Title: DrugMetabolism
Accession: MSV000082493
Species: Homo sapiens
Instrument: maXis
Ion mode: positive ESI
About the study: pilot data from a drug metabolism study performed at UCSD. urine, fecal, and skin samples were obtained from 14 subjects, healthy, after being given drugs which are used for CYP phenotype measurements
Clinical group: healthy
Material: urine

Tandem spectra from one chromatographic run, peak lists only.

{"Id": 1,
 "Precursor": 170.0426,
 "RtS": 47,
 "moz": [94.025, 95.008, 95.028, 124.036, 125.037, 131.156, 152.030, 170.044],
 "h": [0.07, 0.60, 0.05, 0.78, 0.02, 0.02, 0.57, 1.00]}

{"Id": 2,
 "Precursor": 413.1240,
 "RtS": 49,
 "moz": [118.025, 130.046, 135.963, 136.059, 162.018, 200.042, 218.045, 232.984, 242.050, 260.060, 261.054, 278.071, 292.908, 308.946, 319.873, 330.987, 387.028, 413.127],
 "h": [0.06, 0.13, 0.07, 1.00, 0.16, 0.07, 0.09, 0.07, 0.08, 0.19, 0.08, 0.18, 0.07, 0.08, 0.07, 0.07, 0.08, 0.61]}

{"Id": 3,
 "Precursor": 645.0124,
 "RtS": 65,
 "moz": [83.016, 151.036, 337.101, 392.973, 394.752, 398.836, 417.849, 421.353, 429.171, 430.852, 462.847, 469.053, 526.714, 542.891, 550.430, 560.798, 602.014, 602.801],
 "h": [0.57, 0.49, 0.74, 1.00, 0.71, 0.54, 0.63, 0.49, 0.74, 0.66, 0.71, 0.91, 0.51, 0.51, 0.63, 0.69, 0.77, 0.71]}

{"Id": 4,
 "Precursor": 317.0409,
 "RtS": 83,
 "moz": [123.112, 149.057, 156.073, 178.024, 180.075, 198.087, 198.956, 207.115, 209.119, 213.003, 232.973, 238.108, 271.018, 275.019, 289.050, 299.235],
 "h": [0.06, 1.00, 0.06, 0.06, 0.11, 0.33, 0.04, 0.08, 0.08, 0.05, 0.04, 0.07, 0.07, 0.11, 0.07, 0.05]}

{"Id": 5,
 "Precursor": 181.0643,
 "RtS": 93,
 "moz": [106.024, 120.984, 124.046, 130.961, 132.939, 135.052, 136.049, 139.119, 141.954, 142.056, 154.936, 157.973, 159.965, 163.048, 164.053],
 "h": [0.15, 0.05, 0.41, 0.06, 0.06, 1.00, 0.04, 0.05, 0.08, 0.09, 0.04, 0.04, 0.25, 0.05, 0.05]}

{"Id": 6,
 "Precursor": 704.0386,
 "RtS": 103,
 "moz": [84.906, 218.040, 352.274, 406.132, 423.878, 450.838, 486.760, 504.885, 526.842, 581.684, 598.747, 613.320, 623.360, 643.940, 644.010, 644.950, 645.011, 646.030],
 "h": [0.04, 0.06, 0.04, 0.04, 0.05, 0.03, 0.03, 0.04, 0.04, 0.05, 0.05, 0.04, 0.07, 0.09, 1.00, 0.07, 0.13, 0.03]}

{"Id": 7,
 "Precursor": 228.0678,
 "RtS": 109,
 "moz": [86.089, 92.048, 105.032, 125.984, 134.056, 143.995, 150.052, 154.941, 157.041, 167.963, 179.005, 181.053, 181.075, 186.942, 187.925, 198.079, 207.943, 228.069],
 "h": [0.02, 0.02, 0.02, 0.02, 0.02, 0.02, 0.14, 0.02, 0.02, 0.02, 0.02, 0.02, 0.04, 0.02, 0.02, 0.11, 0.02, 1.00]}

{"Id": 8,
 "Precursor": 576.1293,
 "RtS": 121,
 "moz": [105.029, 174.019, 180.065, 192.031, 210.038, 218.015, 236.021, 254.032, 272.044, 327.098, 345.109, 353.080, 371.095, 397.072, 398.075, 415.083, 416.086, 417.088],
 "h": [0.06, 0.06, 0.04, 0.08, 0.04, 0.05, 0.12, 0.21, 0.06, 0.10, 0.04, 0.03, 0.07, 0.42, 0.06, 1.00, 0.18, 0.06]}

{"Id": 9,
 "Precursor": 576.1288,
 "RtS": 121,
 "moz": [105.027, 180.065, 192.030, 210.043, 218.015, 236.021, 254.030, 254.065, 272.044, 327.097, 345.109, 371.089, 383.080, 397.072, 398.069, 415.082, 416.083, 417.086],
 "h": [0.04, 0.05, 0.09, 0.06, 0.06, 0.13, 0.10, 0.03, 0.06, 0.04, 0.05, 0.05, 0.03, 0.52, 0.08, 1.00, 0.23, 0.03]}

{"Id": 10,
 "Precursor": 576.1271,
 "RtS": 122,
 "moz": [174.025, 192.026, 210.045, 218.013, 236.022, 237.022, 254.033, 272.038, 327.077, 327.108, 345.107, 397.069, 398.078, 399.079, 415.082, 416.084, 419.056, 435.012],
 "h": [0.04, 0.05, 0.05, 0.08, 0.13, 0.05, 0.20, 0.06, 0.05, 0.06, 0.05, 0.61, 0.14, 0.05, 1.00, 0.25, 0.04, 0.04]}

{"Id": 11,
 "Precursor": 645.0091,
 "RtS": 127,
 "moz": [319.986, 343.130, 351.009, 354.028, 395.050, 420.046, 434.934, 453.006, 474.051, 481.032, 483.338, 499.018, 549.033, 584.359, 595.042, 602.027, 642.868, 645.011],
 "h": [0.29, 0.19, 0.22, 0.24, 0.35, 0.29, 0.23, 0.20, 0.25, 0.30, 0.31, 0.25, 0.25, 0.24, 0.20, 0.29, 0.36, 1.00]}

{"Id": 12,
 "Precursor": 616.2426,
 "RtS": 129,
 "moz": [122.024, 246.927, 255.175, 256.178, 283.173, 287.102, 301.175, 302.187, 349.173, 413.991, 422.202, 435.112, 440.204, 441.209, 455.990, 540.010, 558.010, 616.245],
 "h": [0.41, 0.10, 0.73, 0.33, 0.23, 0.39, 0.18, 0.12, 0.12, 0.10, 0.14, 0.25, 0.18, 0.10, 0.14, 0.37, 0.30, 1.00]}

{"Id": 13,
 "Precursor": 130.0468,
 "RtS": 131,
 "moz": [83.051, 84.040, 102.051, 130.048],
 "h": [0.03, 0.34, 0.03, 1.00]}

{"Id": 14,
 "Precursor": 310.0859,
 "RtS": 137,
 "moz": [84.039, 88.034, 130.046, 181.041, 182.043, 183.038, 262.991, 281.002, 304.017, 310.087],
 "h": [0.03, 0.04, 0.24, 1.00, 0.08, 0.04, 0.03, 0.05, 0.04, 0.17]}

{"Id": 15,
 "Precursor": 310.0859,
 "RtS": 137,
 "moz": [88.035, 130.047, 131.048, 166.013, 181.041, 182.045, 183.037, 199.025, 244.979, 262.988, 280.998, 310.085],
 "h": [0.02, 0.36, 0.02, 0.03, 1.00, 0.11, 0.03, 0.03, 0.03, 0.03, 0.08, 0.21]}

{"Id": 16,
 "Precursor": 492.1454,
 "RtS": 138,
 "moz": [120.077, 150.089, 167.031, 182.032, 182.061, 228.031, 284.133, 286.059, 315.113, 316.109, 317.110, 318.108, 337.112, 342.972, 389.161, 414.087, 490.135, 492.142],
 "h": [0.02, 0.05, 0.03, 0.02, 0.09, 0.02, 0.02, 0.03, 0.02, 0.50, 0.05, 0.04, 0.02, 0.02, 0.03, 0.05, 0.03, 1.00]}

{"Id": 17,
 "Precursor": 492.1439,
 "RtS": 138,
 "moz": [138.089, 182.063, 283.130, 298.119, 314.095, 315.097, 316.112, 317.118, 318.105, 331.114, 337.108, 354.955, 368.894, 395.090, 445.797, 472.998, 490.134, 492.146],
 "h": [0.03, 0.10, 0.05, 0.04, 0.04, 0.04, 0.61, 0.06, 0.04, 0.04, 0.18, 0.03, 0.04, 0.03, 0.03, 0.03, 0.05, 1.00]}

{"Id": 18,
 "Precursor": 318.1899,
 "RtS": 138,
 "moz": [123.996, 149.058, 150.059, 157.077, 171.031, 175.094, 181.107, 187.107, 196.964, 214.970, 215.127, 232.988, 247.046, 260.028, 261.105, 275.003, 291.123, 303.149],
 "h": [0.33, 1.00, 0.42, 0.63, 0.48, 0.82, 0.37, 0.37, 0.36, 0.63, 0.40, 0.90, 0.33, 0.33, 0.34, 0.34, 0.37, 0.40]}

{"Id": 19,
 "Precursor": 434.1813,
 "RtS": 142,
 "moz": [145.064, 157.075, 165.002, 199.084, 199.110, 200.116, 201.256, 211.074, 257.133, 258.147, 259.150, 285.136, 287.053, 317.047, 323.994, 375.168, 417.947, 434.182],
 "h": [0.01, 0.01, 0.01, 0.01, 0.16, 0.02, 0.01, 0.01, 0.01, 0.11, 0.01, 0.01, 0.01, 0.01, 0.01, 0.01, 0.01, 1.00]}

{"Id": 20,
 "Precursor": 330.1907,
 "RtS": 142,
 "moz": [95.083, 123.076, 137.072, 142.030, 149.053, 151.093, 152.080, 154.084, 165.030, 168.099, 180.049, 181.055, 197.008, 198.055, 249.151, 271.129, 272.048, 330.192],
 "h": [0.06, 0.05, 0.04, 0.04, 0.11, 0.17, 0.04, 0.20, 0.04, 0.07, 0.05, 0.10, 0.04, 0.40, 0.05, 0.07, 0.05, 1.00]}

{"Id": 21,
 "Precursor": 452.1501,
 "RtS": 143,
 "moz": [152.088, 199.077, 200.079, 213.091, 214.093, 257.148, 270.154, 281.148, 285.141, 286.144, 287.153, 299.156, 300.165, 301.172, 330.121, 331.135, 332.133, 452.150],
 "h": [0.15, 0.24, 0.04, 0.12, 0.04, 0.03, 0.02, 0.02, 0.35, 0.03, 0.03, 0.07, 0.64, 0.07, 0.03, 0.12, 0.04, 1.00]}

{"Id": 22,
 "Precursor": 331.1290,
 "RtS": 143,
 "moz": [136.074, 149.057, 151.071, 151.097, 154.024, 154.082, 168.105, 175.087, 180.046, 182.055, 197.074, 198.056, 199.060, 282.126, 300.192, 312.102, 316.106, 331.128],
 "h": [0.14, 0.77, 0.13, 0.35, 0.09, 0.14, 0.21, 0.13, 0.09, 0.10, 0.09, 0.68, 0.22, 0.12, 0.08, 0.08, 0.11, 1.00]}

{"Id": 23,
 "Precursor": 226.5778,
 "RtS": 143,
 "moz": [86.985, 90.054, 120.006, 120.054, 121.081, 122.022, 123.029, 136.071, 150.087, 151.088, 152.086, 163.085, 166.066, 169.107, 180.046, 181.039, 182.045, 183.040],
 "h": [0.07, 0.06, 0.17, 0.09, 0.06, 0.18, 0.13, 0.12, 0.14, 0.08, 0.09, 0.08, 1.00, 0.08, 0.07, 0.16, 0.35, 0.07]}

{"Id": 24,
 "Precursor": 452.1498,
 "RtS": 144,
 "moz": [136.073, 149.082, 152.086, 182.061, 199.084, 213.090, 214.098, 242.119, 254.078, 284.132, 285.138, 298.148, 300.165, 301.173, 330.964, 331.127, 333.977, 452.150],
 "h": [0.09, 0.09, 0.11, 0.12, 0.17, 0.21, 0.16, 0.10, 0.09, 0.09, 0.47, 0.17, 1.00, 0.14, 0.09, 0.40, 0.09, 0.92]}

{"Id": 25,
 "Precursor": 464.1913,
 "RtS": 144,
 "moz": [90.085, 153.067, 181.058, 199.074, 200.081, 213.090, 214.094, 464.189],
 "h": [0.02, 0.03, 0.04, 0.49, 0.07, 1.00, 0.14, 0.03]}

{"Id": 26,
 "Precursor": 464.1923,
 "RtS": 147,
 "moz": [90.087, 181.063, 199.074, 200.077, 201.085, 213.091, 301.160, 375.110, 376.109, 377.116, 464.188],
 "h": [0.13, 0.07, 1.00, 0.15, 0.02, 0.14, 0.02, 0.34, 0.07, 0.03, 0.02]}

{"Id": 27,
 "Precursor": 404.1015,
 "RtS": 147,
 "moz": [107.060, 168.057, 180.059, 198.076, 200.168, 215.061, 221.029, 227.105, 228.067, 229.074, 230.064, 280.033, 283.118, 293.047, 305.146, 312.194, 338.106, 404.100],
 "h": [0.05, 0.03, 0.03, 0.05, 0.03, 0.03, 0.04, 0.03, 1.00, 0.12, 0.09, 0.03, 0.04, 0.03, 0.04, 0.04, 0.03, 0.21]}

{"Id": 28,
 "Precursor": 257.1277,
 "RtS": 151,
 "moz": [94.935, 116.994, 130.050, 142.940, 147.079, 158.996, 180.039, 199.104, 201.127, 225.014, 238.046, 239.089, 251.050, 253.057, 257.128],
 "h": [0.06, 0.09, 0.18, 0.07, 0.13, 0.08, 0.06, 0.14, 0.07, 0.08, 0.08, 0.05, 0.07, 0.06, 1.00]}

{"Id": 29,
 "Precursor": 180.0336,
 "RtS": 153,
 "moz": [135.057, 139.055, 150.052, 152.077, 160.958, 162.050, 163.062, 165.005, 166.009, 166.047, 168.020, 168.063, 180.032],
 "h": [0.05, 0.06, 0.23, 0.08, 0.07, 0.06, 0.19, 0.20, 0.04, 0.12, 0.10, 0.14, 1.00]}

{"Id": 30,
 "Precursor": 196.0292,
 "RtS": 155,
 "moz": [91.046, 133.038, 134.004, 136.040, 144.925, 149.030, 151.120, 160.998, 163.045, 164.056, 167.072, 172.952, 177.100, 178.017, 182.004, 183.093, 186.093, 196.031],
 "h": [0.04, 0.04, 0.04, 0.04, 0.05, 0.05, 0.04, 0.04, 0.14, 0.12, 0.07, 0.03, 0.12, 0.04, 0.03, 0.04, 0.04, 1.00]}

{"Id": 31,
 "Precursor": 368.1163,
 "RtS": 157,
 "moz": [76.068, 145.100, 153.069, 213.090, 214.097, 215.098, 247.011, 259.974, 279.015, 293.049, 294.013, 298.117, 305.146, 306.909, 308.047, 326.053, 351.101, 366.135],
 "h": [0.12, 0.04, 0.05, 1.00, 0.24, 0.05, 0.07, 0.04, 0.05, 0.14, 0.04, 0.06, 0.04, 0.06, 0.05, 0.04, 0.04, 0.04]}

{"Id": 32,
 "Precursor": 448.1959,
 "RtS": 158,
 "moz": [90.087, 99.039, 141.016, 149.090, 165.067, 183.076, 184.077, 217.124, 235.076, 249.040, 270.153, 272.166, 273.073, 277.171, 360.008, 430.206, 444.178, 448.197],
 "h": [0.37, 0.10, 0.10, 0.07, 0.16, 0.80, 0.26, 0.07, 0.10, 0.07, 0.08, 0.22, 0.81, 0.08, 0.09, 0.08, 0.07, 1.00]}

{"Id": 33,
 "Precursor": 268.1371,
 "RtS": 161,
 "moz": [134.093, 135.093, 149.079, 161.107, 162.059, 162.090, 163.078, 179.114, 192.070, 197.123, 198.128, 203.114, 221.133, 225.122, 239.138, 240.142, 249.120, 268.138],
 "h": [1.00, 0.15, 0.05, 0.42, 0.06, 0.60, 0.06, 0.08, 0.06, 0.29, 0.06, 0.06, 0.14, 0.16, 0.94, 0.13, 0.12, 0.09]}

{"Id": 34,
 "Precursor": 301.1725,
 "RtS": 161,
 "moz": [119.078, 121.063, 172.061, 181.122, 186.107, 207.104, 224.099, 239.953, 243.047, 255.157, 257.127, 258.150, 267.183, 271.115, 279.093, 286.143, 299.154, 301.170],
 "h": [0.11, 0.06, 0.06, 0.11, 0.06, 0.06, 0.06, 0.06, 0.11, 0.10, 0.06, 0.07, 0.06, 0.06, 0.12, 0.11, 0.18, 1.00]}

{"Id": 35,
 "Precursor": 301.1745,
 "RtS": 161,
 "moz": [116.068, 122.027, 131.084, 163.063, 174.090, 191.067, 228.073, 243.132, 255.099, 258.041, 258.153, 259.064, 265.136, 267.095, 268.113, 272.132, 299.161, 301.175],
 "h": [0.11, 0.05, 0.06, 0.05, 0.04, 0.06, 0.04, 0.05, 0.04, 0.05, 0.08, 0.09, 0.08, 0.04, 0.05, 0.06, 0.11, 1.00]}

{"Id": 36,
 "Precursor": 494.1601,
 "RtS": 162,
 "moz": [136.071, 151.077, 152.086, 165.095, 182.064, 255.128, 271.159, 284.118, 285.141, 286.154, 299.166, 300.166, 301.170, 302.148, 331.135, 368.908, 451.202, 494.158],
 "h": [0.07, 0.04, 0.12, 0.05, 0.04, 0.04, 0.05, 0.05, 0.43, 0.05, 0.06, 0.71, 0.25, 0.04, 0.07, 0.04, 0.05, 1.00]}

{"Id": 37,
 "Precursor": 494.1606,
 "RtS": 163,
 "moz": [83.017, 149.080, 151.075, 152.087, 182.059, 185.112, 281.148, 285.139, 288.155, 299.149, 300.165, 301.171, 302.156, 330.123, 331.123, 369.915, 423.069, 494.159],
 "h": [0.07, 0.09, 0.06, 0.12, 0.06, 0.07, 0.10, 0.51, 0.07, 0.08, 0.74, 0.20, 0.07, 0.07, 0.14, 0.07, 0.06, 1.00]}

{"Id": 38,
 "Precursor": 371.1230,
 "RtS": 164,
 "moz": [80.049, 190.082, 191.085, 196.128, 204.029, 211.115, 220.042, 221.033, 222.036, 223.028, 269.083, 317.658, 317.744, 353.108, 360.007, 369.153, 369.218, 371.125],
 "h": [0.08, 0.77, 0.11, 0.05, 0.38, 0.06, 0.22, 0.81, 0.07, 0.06, 0.05, 0.07, 0.05, 0.15, 0.13, 0.10, 0.05, 1.00]}

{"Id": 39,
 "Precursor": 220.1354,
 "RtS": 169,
 "moz": [125.093, 143.104, 151.067, 157.069, 164.076, 173.097, 195.957, 195.979, 196.975, 203.109, 204.125, 218.053],
 "h": [0.35, 0.27, 0.06, 0.06, 0.05, 0.07, 0.07, 0.09, 0.08, 1.00, 0.19, 0.08]}

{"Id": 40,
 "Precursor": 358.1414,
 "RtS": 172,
 "moz": [130.051, 137.090, 152.085, 163.077, 165.094, 183.100, 257.147, 280.962, 281.157, 284.085, 285.140, 294.932, 299.141, 299.168, 300.164, 307.107, 342.033, 358.142],
 "h": [0.04, 0.06, 0.05, 0.08, 0.08, 0.05, 0.10, 0.06, 0.05, 0.05, 0.19, 0.07, 0.05, 0.14, 0.47, 0.05, 0.05, 1.00]}

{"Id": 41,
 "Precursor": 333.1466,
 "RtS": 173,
 "moz": [120.079, 136.074, 149.056, 150.090, 151.096, 152.087, 162.023, 168.097, 169.038, 171.108, 182.061, 183.062, 185.060, 299.154, 300.169, 301.174, 331.132, 333.145],
 "h": [0.03, 0.02, 0.09, 0.14, 0.08, 0.16, 0.02, 0.03, 0.02, 0.02, 0.41, 0.02, 0.02, 0.06, 0.14, 0.02, 0.20, 1.00]}

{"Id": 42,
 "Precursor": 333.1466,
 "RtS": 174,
 "moz": [136.075, 149.057, 150.062, 150.089, 151.095, 152.086, 166.025, 168.099, 182.062, 183.066, 184.064, 259.132, 271.169, 284.135, 300.165, 301.164, 331.130, 333.146],
 "h": [0.03, 0.11, 0.02, 0.08, 0.05, 0.07, 0.02, 0.03, 0.24, 0.04, 0.03, 0.02, 0.02, 0.04, 0.04, 0.02, 0.26, 1.00]}

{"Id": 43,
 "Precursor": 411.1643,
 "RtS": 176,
 "moz": [144.078, 152.975, 185.078, 199.027, 204.046, 232.983, 235.130, 237.140, 238.145, 249.066, 286.900, 309.129, 315.127, 324.946, 341.237, 348.004, 351.174, 409.131],
 "h": [0.06, 0.08, 0.08, 0.08, 0.09, 0.08, 1.00, 0.11, 0.11, 0.12, 0.07, 0.11, 0.07, 0.09, 0.08, 0.07, 0.11, 0.08]}

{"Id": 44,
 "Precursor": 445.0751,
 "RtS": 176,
 "moz": [136.072, 151.102, 165.096, 182.063, 183.062, 184.056, 235.055, 235.168, 253.178, 267.154, 270.116, 285.141, 286.160, 300.168, 365.121, 366.126, 421.079, 445.078],
 "h": [0.09, 0.09, 0.09, 1.00, 0.17, 0.08, 0.06, 0.12, 0.11, 0.06, 0.06, 0.18, 0.09, 0.20, 0.30, 0.08, 0.08, 0.06]}

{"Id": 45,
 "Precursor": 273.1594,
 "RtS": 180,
 "moz": [84.073, 130.086, 132.951, 144.080, 156.075, 182.096, 196.109, 198.126, 210.127, 210.155, 211.131, 215.113, 227.156, 228.140, 229.144, 256.136, 268.946, 273.159],
 "h": [0.02, 0.06, 0.03, 0.09, 0.02, 0.02, 0.02, 0.03, 0.38, 0.02, 0.11, 0.02, 0.07, 0.12, 0.06, 0.02, 0.02, 1.00]}

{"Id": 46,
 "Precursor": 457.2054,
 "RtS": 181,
 "moz": [147.088, 165.088, 173.065, 211.004, 241.137, 250.171, 275.220, 276.226, 277.182, 281.171, 282.182, 283.122, 309.106, 358.433, 366.952, 422.154, 448.736, 457.209],
 "h": [0.07, 0.06, 0.07, 0.06, 0.07, 0.07, 1.00, 0.18, 0.09, 0.71, 0.10, 0.06, 0.07, 0.07, 0.11, 0.07, 0.09, 0.77]}

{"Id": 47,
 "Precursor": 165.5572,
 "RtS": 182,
 "moz": [84.955, 120.079, 125.057, 125.083, 137.009, 147.065, 148.073, 152.060, 156.019, 157.039, 164.025],
 "h": [0.77, 0.47, 0.49, 0.60, 0.45, 0.87, 1.00, 0.40, 0.43, 0.58, 0.53]}

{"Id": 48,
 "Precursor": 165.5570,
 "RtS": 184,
 "moz": [84.954, 93.063, 97.053, 100.058, 103.021, 125.977, 126.064, 148.070, 149.096, 156.034, 161.998],
 "h": [1.00, 0.39, 0.52, 0.38, 0.39, 0.39, 0.30, 0.62, 0.89, 0.55, 0.52]}

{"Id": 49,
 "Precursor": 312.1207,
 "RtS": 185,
 "moz": [85.024, 121.061, 121.098, 149.037, 149.057, 157.050, 193.086, 212.999, 230.064, 231.066, 251.127, 271.104, 274.157, 276.140, 277.146, 310.137, 310.199, 312.121],
 "h": [0.14, 0.02, 0.03, 0.03, 0.14, 0.04, 0.03, 0.02, 0.03, 0.03, 0.06, 0.04, 0.02, 0.02, 0.05, 0.03, 0.24, 1.00]}

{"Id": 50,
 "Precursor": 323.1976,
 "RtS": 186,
 "moz": [75.096, 159.075, 164.933, 173.067, 213.129, 227.140, 228.152, 228.974, 232.977, 249.065, 254.091, 266.247, 271.201, 272.170, 274.137, 293.060, 321.133, 323.196],
 "h": [0.17, 0.06, 0.05, 0.04, 0.05, 0.13, 0.04, 0.04, 0.04, 0.05, 0.04, 0.07, 0.04, 0.04, 0.04, 0.04, 0.06, 1.00]}

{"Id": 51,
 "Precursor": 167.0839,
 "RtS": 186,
 "moz": [84.956, 105.028, 107.076, 114.069, 125.981, 143.991, 147.036, 152.062, 156.041, 159.018, 165.070, 167.083],
 "h": [0.26, 0.05, 0.05, 0.05, 0.06, 0.16, 0.09, 0.07, 0.14, 0.05, 0.25, 1.00]}

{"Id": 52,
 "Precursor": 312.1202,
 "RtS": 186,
 "moz": [85.023, 86.027, 121.101, 149.057, 149.092, 230.060, 251.126, 253.129, 276.149, 277.148, 309.350, 310.202, 312.119],
 "h": [0.34, 0.02, 0.05, 0.11, 0.03, 0.02, 0.19, 0.02, 0.02, 0.03, 0.02, 1.00, 0.42]}

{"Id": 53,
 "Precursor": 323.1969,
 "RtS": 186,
 "moz": [121.064, 173.095, 198.099, 206.143, 207.980, 213.126, 227.144, 236.963, 260.131, 264.920, 270.112, 281.133, 287.219, 294.076, 308.951, 321.041, 321.095, 323.197],
 "h": [0.04, 0.04, 0.04, 0.04, 0.03, 0.24, 0.07, 0.04, 0.03, 0.03, 0.04, 0.03, 0.07, 0.03, 0.05, 0.04, 0.04, 1.00]}

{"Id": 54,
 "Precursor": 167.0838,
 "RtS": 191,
 "moz": [84.953, 125.985, 126.985, 143.995, 152.056, 153.059, 162.001, 165.067, 165.092, 167.083],
 "h": [0.10, 0.03, 0.04, 0.03, 0.06, 0.03, 0.03, 0.15, 0.03, 1.00]}

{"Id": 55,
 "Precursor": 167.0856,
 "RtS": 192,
 "moz": [84.956, 102.961, 139.104, 143.992, 156.944, 167.084],
 "h": [0.09, 0.07, 0.05, 0.12, 0.05, 1.00]}

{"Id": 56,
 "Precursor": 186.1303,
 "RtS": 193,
 "moz": [98.971, 127.068, 127.090, 144.046, 145.101, 145.140, 161.097, 163.025, 163.113, 164.137, 180.017, 181.011, 181.122, 186.129],
 "h": [0.10, 0.06, 0.16, 0.09, 0.11, 0.09, 0.06, 0.05, 1.00, 0.11, 0.05, 0.13, 0.31, 0.10]}

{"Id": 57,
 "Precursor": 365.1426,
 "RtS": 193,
 "moz": [120.093, 158.914, 173.075, 185.127, 199.013, 240.978, 242.116, 244.095, 250.079, 256.913, 262.870, 264.004, 307.064, 322.134, 325.938, 331.025, 339.174, 363.154],
 "h": [0.58, 0.58, 0.72, 0.49, 0.51, 0.44, 0.40, 0.40, 0.65, 0.37, 0.42, 0.51, 1.00, 0.65, 0.54, 0.60, 0.54, 0.49]}

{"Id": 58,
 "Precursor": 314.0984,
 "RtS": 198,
 "moz": [135.074, 136.931, 149.058, 153.119, 166.031, 169.061, 177.028, 184.111, 204.046, 216.996, 250.153, 255.158, 256.898, 270.130, 281.108, 283.072, 312.216, 314.094],
 "h": [0.07, 0.07, 0.72, 0.13, 0.12, 0.06, 0.07, 0.05, 0.05, 0.06, 0.06, 0.11, 0.06, 0.06, 0.07, 0.06, 0.10, 1.00]}

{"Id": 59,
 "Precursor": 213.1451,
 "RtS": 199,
 "moz": [90.954, 118.918, 135.108, 155.068, 172.115, 196.129, 198.069, 200.883, 213.145],
 "h": [0.06, 0.05, 0.08, 0.06, 0.05, 0.05, 0.08, 0.04, 1.00]}

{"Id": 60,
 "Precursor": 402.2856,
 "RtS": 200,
 "moz": [131.079, 137.059, 144.097, 155.138, 189.158, 207.171, 280.937, 285.948, 303.132, 331.951, 332.226, 340.974, 367.029, 381.022, 393.969, 399.245, 400.351, 402.285],
 "h": [0.10, 0.06, 0.05, 0.07, 0.07, 0.08, 0.05, 0.07, 0.06, 0.08, 0.05, 0.05, 0.05, 0.06, 0.05, 0.05, 0.07, 1.00]}

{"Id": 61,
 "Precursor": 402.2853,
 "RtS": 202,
 "moz": [159.023, 163.073, 189.168, 207.172, 252.123, 296.967, 298.897, 300.914, 302.045, 325.985, 360.989, 365.196, 366.989, 377.002, 383.210, 384.207, 385.312, 402.291],
 "h": [0.12, 0.23, 0.13, 0.26, 0.11, 0.10, 0.11, 0.13, 0.10, 0.21, 0.10, 0.12, 0.11, 0.17, 0.12, 0.14, 0.18, 1.00]}

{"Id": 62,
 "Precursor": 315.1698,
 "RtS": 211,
 "moz": [109.059, 149.057, 150.069, 180.990, 210.127, 213.006, 214.008, 214.997, 227.155, 254.955, 256.992, 273.155, 274.032, 275.119, 284.122, 292.015, 299.245, 315.171],
 "h": [0.06, 0.72, 0.08, 0.08, 0.17, 0.11, 0.07, 0.10, 0.06, 0.06, 0.08, 0.11, 0.07, 0.08, 0.10, 0.06, 0.07, 1.00]}

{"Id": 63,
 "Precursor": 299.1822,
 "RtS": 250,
 "moz": [97.100, 133.075, 226.070, 238.157, 238.985, 253.177, 256.983, 257.245, 284.248, 299.184],
 "h": [0.05, 0.04, 0.05, 0.04, 0.04, 0.05, 0.03, 0.04, 0.07, 1.00]}

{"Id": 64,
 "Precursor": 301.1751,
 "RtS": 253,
 "moz": [137.092, 215.025, 218.011, 241.931, 247.921, 248.923, 253.238, 257.969, 278.945, 279.097, 284.293, 297.105, 299.060, 299.138, 299.181],
 "h": [0.28, 0.19, 0.19, 0.26, 0.29, 0.20, 0.23, 0.22, 0.22, 0.17, 0.20, 0.22, 0.25, 0.29, 1.00]}

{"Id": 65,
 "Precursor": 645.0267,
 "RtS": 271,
 "moz": [141.980, 216.927, 414.174, 449.139, 508.978, 520.041, 550.960, 561.568, 562.933, 563.388, 581.819, 591.832, 601.776, 619.018],
 "h": [0.85, 1.00, 0.77, 0.69, 0.77, 0.92, 0.65, 1.00, 0.69, 0.88, 0.62, 0.73, 0.92, 0.88]}

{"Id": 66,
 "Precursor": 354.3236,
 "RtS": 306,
 "moz": [75.019, 79.005, 80.945, 103.072, 111.060, 118.070, 147.085, 148.085, 197.088, 205.090, 240.913, 284.209, 313.289, 331.304, 332.310, 349.299, 349.327, 352.254],
 "h": [0.11, 0.09, 0.07, 0.07, 0.13, 0.07, 0.09, 0.06, 0.11, 0.07, 0.06, 0.06, 0.30, 1.00, 0.25, 0.06, 0.15, 0.08]}

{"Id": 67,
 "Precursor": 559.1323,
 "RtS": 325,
 "moz": [207.030, 210.088, 223.061, 224.068, 225.038, 226.069, 227.038, 295.082, 299.059, 301.053, 355.072, 357.070, 358.065, 371.105, 372.105, 373.099, 374.108, 559.131],
 "h": [0.02, 0.02, 0.05, 0.02, 0.02, 0.02, 0.02, 0.02, 0.03, 0.04, 0.02, 0.06, 0.03, 0.02, 0.02, 0.03, 0.04, 1.00]}

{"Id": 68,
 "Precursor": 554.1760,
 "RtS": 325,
 "moz": [223.064, 224.065, 225.050, 266.996, 281.050, 285.021, 297.087, 299.064, 300.059, 355.069, 356.072, 357.069, 371.068, 371.103, 372.100, 373.099, 445.123, 551.625],
 "h": [0.57, 0.24, 0.22, 0.12, 0.14, 0.16, 0.13, 0.34, 0.10, 0.50, 0.20, 0.11, 0.13, 1.00, 0.32, 0.16, 0.10, 0.15]}

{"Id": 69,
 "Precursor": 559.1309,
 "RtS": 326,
 "moz": [166.080, 223.095, 225.059, 250.894, 283.050, 285.025, 301.062, 343.130, 345.147, 355.077, 357.067, 358.072, 373.100, 374.095, 409.056, 432.074, 541.372, 559.131],
 "h": [0.02, 0.02, 0.05, 0.01, 0.02, 0.02, 0.02, 0.01, 0.02, 0.01, 0.04, 0.02, 0.08, 0.03, 0.02, 0.02, 0.02, 1.00]}

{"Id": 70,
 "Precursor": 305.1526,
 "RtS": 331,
 "moz": [137.095, 138.909, 171.936, 219.103, 220.838, 247.050, 250.895, 252.903, 268.894, 280.897, 282.902, 298.911, 300.901, 303.225, 305.155],
 "h": [0.06, 0.08, 0.07, 0.14, 0.08, 0.10, 0.06, 0.11, 0.07, 0.15, 0.07, 0.05, 0.06, 0.07, 1.00]}

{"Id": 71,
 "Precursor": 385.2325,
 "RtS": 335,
 "moz": [194.986, 199.188, 217.065, 244.850, 265.000, 283.288, 326.808, 338.346, 342.182, 363.131, 366.294, 383.224, 383.281],
 "h": [0.89, 0.45, 0.61, 0.45, 0.53, 0.50, 0.47, 1.00, 0.58, 0.61, 0.50, 0.76, 0.84]}

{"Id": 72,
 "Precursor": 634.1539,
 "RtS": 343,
 "moz": [213.176, 226.060, 227.077, 255.117, 300.062, 302.057, 337.102, 357.063, 358.067, 372.102, 375.096, 376.050, 474.892, 545.629, 571.011, 593.091, 620.240, 634.152],
 "h": [0.07, 0.09, 0.08, 0.09, 0.09, 0.06, 0.10, 0.15, 0.07, 0.07, 0.06, 0.08, 0.07, 0.07, 0.07, 0.06, 0.07, 1.00]}

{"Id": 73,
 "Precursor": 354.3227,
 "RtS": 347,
 "moz": [83.089, 95.014, 114.077, 117.051, 117.068, 129.061, 131.081, 179.119, 203.090, 257.236, 295.293, 310.295, 313.292, 314.307, 331.300, 332.304, 350.311, 354.320],
 "h": [0.08, 0.09, 0.07, 0.07, 0.10, 0.07, 0.07, 0.12, 0.09, 0.14, 0.16, 0.10, 0.45, 0.14, 1.00, 0.24, 0.14, 0.44]}

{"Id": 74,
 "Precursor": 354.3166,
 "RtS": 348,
 "moz": [77.001, 111.063, 113.072, 117.073, 127.099, 129.059, 135.072, 145.097, 147.082, 284.999, 313.290, 314.286, 315.315, 331.304, 332.305, 333.300, 334.202, 352.344],
 "h": [0.14, 0.08, 0.10, 0.09, 0.07, 0.06, 0.12, 0.05, 0.26, 0.09, 0.17, 0.06, 0.06, 1.00, 0.33, 0.06, 0.06, 0.06]}
